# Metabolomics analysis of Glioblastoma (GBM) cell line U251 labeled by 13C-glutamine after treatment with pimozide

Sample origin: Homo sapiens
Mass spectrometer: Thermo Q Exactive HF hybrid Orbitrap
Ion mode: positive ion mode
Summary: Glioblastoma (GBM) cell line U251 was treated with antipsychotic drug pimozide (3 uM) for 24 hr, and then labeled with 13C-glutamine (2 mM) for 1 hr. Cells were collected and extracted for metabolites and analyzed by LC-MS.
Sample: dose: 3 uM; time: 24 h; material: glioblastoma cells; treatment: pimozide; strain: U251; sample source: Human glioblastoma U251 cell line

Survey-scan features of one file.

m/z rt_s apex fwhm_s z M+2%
437.902 606 4.0e5 3 - -
380.226 606 2.8e5 4 - -
398.237 606 2.0e5 4 - -
74.060 606 2.0e5 66 - -
260.071 606 9.8e5 5 1 -
410.237 606 2.4e5 4 - -
266.159 606 1.9e5 4 - -
290.159 606 3.2e5 5 - -
322.185 606 3.2e5 5 - -
109.065 606 2.5e5 70 - -
414.232 606 2.2e5 4 - -
477.181 606 5.2e5 3 1 -
336.201 606 4.5e5 5 - -
438.235 606 3.0e5 3 - -
146.154 606 2.4e5 28 - -
76.993 606 2.2e5 4 - -
324.200 607 3.0e5 4 - -
306.190 607 2.4e5 7 - -
227.127 607 2.1e5 14 - -
280.175 607 2.0e5 6 - -
377.227 607 1.9e5 64 - -
292.175 607 2.6e5 7 - -
171.101 607 2.6e5 54 - -
109.101 607 2.4e5 6 - -
304.175 607 1.9e5 4 - -
564.260 607 2.0e5 2 - -
113.059 607 2.7e5 7 - -
415.194 607 2.9e5 11 - -
399.198 607 1.8e5 8 - -
548.267 608 2.0e5 3 - -
396.739 608 2.1e5 2 - -
365.227 608 2.1e5 33 - -
231.083 608 3.5e5 24 - -
269.136 611 2.7e5 30 - -
233.078 611 4.5e5 18 - -
218.108 611 2.5e5 10 - -
130.065 612 2.8e5 4 - -
283.115 613 3.2e5 30 - -
148.112 613 5.1e5 17 - -
311.145 613 2.4e5 30 - -
301.104 613 2.4e5 27 - -
345.129 614 4.4e5 29 - -
299.089 614 4.2e5 28 - -
197.079 614 2.0e5 29 - -
196.126 614 1.1e6 17 - -
182.078 615 2.0e5 3 - -
192.138 617 4.5e5 31 - -
173.128 617 5.7e5 5 - -
323.145 621 1.8e5 6 - -
157.083 621 8.2e5 11 - -
179.040 622 3.7e5 30 - -
204.053 622 3.4e5 31 - -
225.072 623 2.1e5 29 - -
119.019 623 5.1e5 32 - -
143.035 623 4.8e5 38 - -
125.024 623 3.1e5 35 - -
163.027 624 2.4e5 32 - -
161.029 624 1.5e6 38 - -
167.048 624 3.7e5 28 - -
101.008 624 7.6e5 36 - -
267.120 624 2.7e5 29 - -
211.094 624 2.0e5 28 - -
143.019 624 7.5e5 37 - -
203.040 624 4.3e5 35 1 -
126.022 624 4.3e5 33 - -
357.130 624 2.4e5 28 - -
260.221 625 6.2e5 3 1 -
144.032 625 5.5e5 33 - -
183.061 625 3.9e5 26 - -
287.089 625 6.3e5 28 - -
221.050 625 3.5e5 32 1 -
162.030 625 2.0e5 32 - -
203.057 625 3.8e5 36 - -
82.537 626 3.1e5 35 - -
160.045 626 4.7e5 36 - -
176.074 630 2.8e5 5 - -
175.086 631 4.5e5 3 1 -
143.118 633 2.4e5 12 - -
367.171 634 3.0e5 3 1 -
302.195 634 3.2e5 4 - -
260.221 635 3.0e5 4 1 -
184.169 636 2.9e5 22 - -
407.274 641 2.7e5 9 - -
451.300 641 2.1e5 9 - -
73.084 641 1.2e6 10 - -
90.104 641 1.9e5 9 - -
90.110 642 1.1e6 10 - -
395.274 642 3.7e5 9 - -
469.311 642 1.9e5 7 1 -
423.269 643 2.5e5 11 - -
411.269 643 2.4e5 11 1 -
157.170 644 1.3e6 8 - -
136.112 644 3.3e5 33 - -
258.169 645 3.7e5 3 1 -
261.144 647 5.7e5 3 1 -
227.079 647 3.9e5 4 1 -
409.187 647 1.9e5 3 - -
243.053 648 2.6e5 3 - -
146.060 648 3.6e5 4 - -
159.091 648 4.1e5 4 1 -
118.065 648 2.1e5 3 - -
241.154 650 2.4e5 5 - -
257.179 650 9.7e5 5 - -
297.201 650 2.0e5 5 1 -
262.134 650 2.1e5 5 - -
277.104 650 6.1e5 5 - -
135.101 651 3.5e5 3 - -
275.110 654 2.3e5 6 - -
270.154 655 3.2e5 6 - -
253.128 655 2.1e5 6 - -
102.091 656 7.1e5 4 - -
148.112 657 8.0e5 16 - -
261.144 662 6.9e5 3 1 -
357.130 662 1.9e5 16 - -
301.104 662 1.8e5 15 - -
207.112 663 7.6e5 6 1 -
373.124 665 2.1e5 14 - -
192.069 668 8.6e5 4 1 6
233.102 669 4.2e5 3 1 -
214.050 669 2.3e5 3 - -
144.065 669 3.7e5 4 - -
255.083 669 2.6e5 3 - -
60.056 671 4.8e5 126 - -
115.088 672 7.6e5 4 - -
172.144 672 6.6e5 4 - -
96.080 672 6.4e5 3 - -
523.998 672 3.0e5 98 - -
74.096 672 2.7e5 157 - -
246.126 673 3.0e5 4 - -
60.064 675 4.0e5 238 - -
182.154 677 2.5e5 14 - -
258.662 677 6.0e5 6 - -
259.164 678 2.3e5 6 - -
147.162 680 5.9e5 31 - -
223.117 682 4.2e5 9 - -
240.143 682 5.1e5 9 - -
142.159 682 2.7e5 18 - -
72.081 685 6.1e5 18 1 -
244.154 685 9.1e5 4 1 -
381.187 685 1.8e5 3 - -
213.073 686 5.4e5 4 1 -
173.080 686 3.6e5 4 - -
305.156 688 6.4e5 3 1 -
321.130 688 2.3e5 3 - -
178.107 688 6.6e5 3 - -
116.070 689 5.7e5 4 1 -
209.138 689 3.7e5 5 1 -
279.685 689 5.4e5 7 - -
226.164 690 1.8e5 4 - -
144.081 691 4.0e5 4 - -
314.180 694 5.7e5 4 1 -
75.092 695 9.7e5 7 - -
156.102 703 2.3e5 4 - -
196.094 703 4.0e5 4 - -
174.112 703 2.7e5 5 - -
292.157 716 9.6e5 4 1 33
146.582 716 4.8e5 4 - -
147.580 716 1.8e5 2 - -
220.118 717 3.6e5 4 - -
74.060 717 1.9e5 44 - -
120.102 717 2.6e5 145 - -
125.059 717 2.2e5 35 - -
223.094 717 1.8e5 26 - -
269.136 718 3.4e5 45 - -
197.079 718 2.0e5 92 - -
364.701 718 2.8e5 4 - -
253.104 718 1.8e5 54 - -
209.078 719 2.7e5 18 - -
324.191 719 4.1e5 7 - -
299.089 719 3.6e5 44 - -
343.115 719 1.8e5 37 - -
124.076 719 2.1e5 91 - -
247.099 720 2.4e5 7 - -
345.129 720 4.2e5 47 - -
311.146 720 2.9e5 51 - -
287.089 721 5.1e5 52 - -
327.201 722 2.8e5 2 - -
301.104 722 2.1e5 36 - -
72.081 722 2.1e5 11 - -
235.117 723 2.4e5 8 - -
238.165 724 4.0e5 5 - -
218.138 724 2.4e5 54 - -
252.144 724 9.0e5 8 - -
144.102 724 1.8e5 17 - -
211.094 725 2.0e5 59 - -
257.099 725 2.9e5 8 - -
357.130 726 2.2e5 34 - -
155.154 726 3.4e5 12 - -
220.118 726 4.5e5 4 - -
284.170 728 1.0e6 4 1 -
237.133 729 2.4e5 4 - -
254.159 730 2.8e5 4 - -
205.154 730 2.4e5 17 - -
270.191 731 2.0e5 3 - -
832.250 733 2.3e5 3 - -
828.586 733 1.0e6 3 - -
621.441 733 2.7e5 2 - -
710.361 734 6.7e5 3 - -
827.753 734 6.6e5 3 - -
621.567 734 2.2e5 2 - -
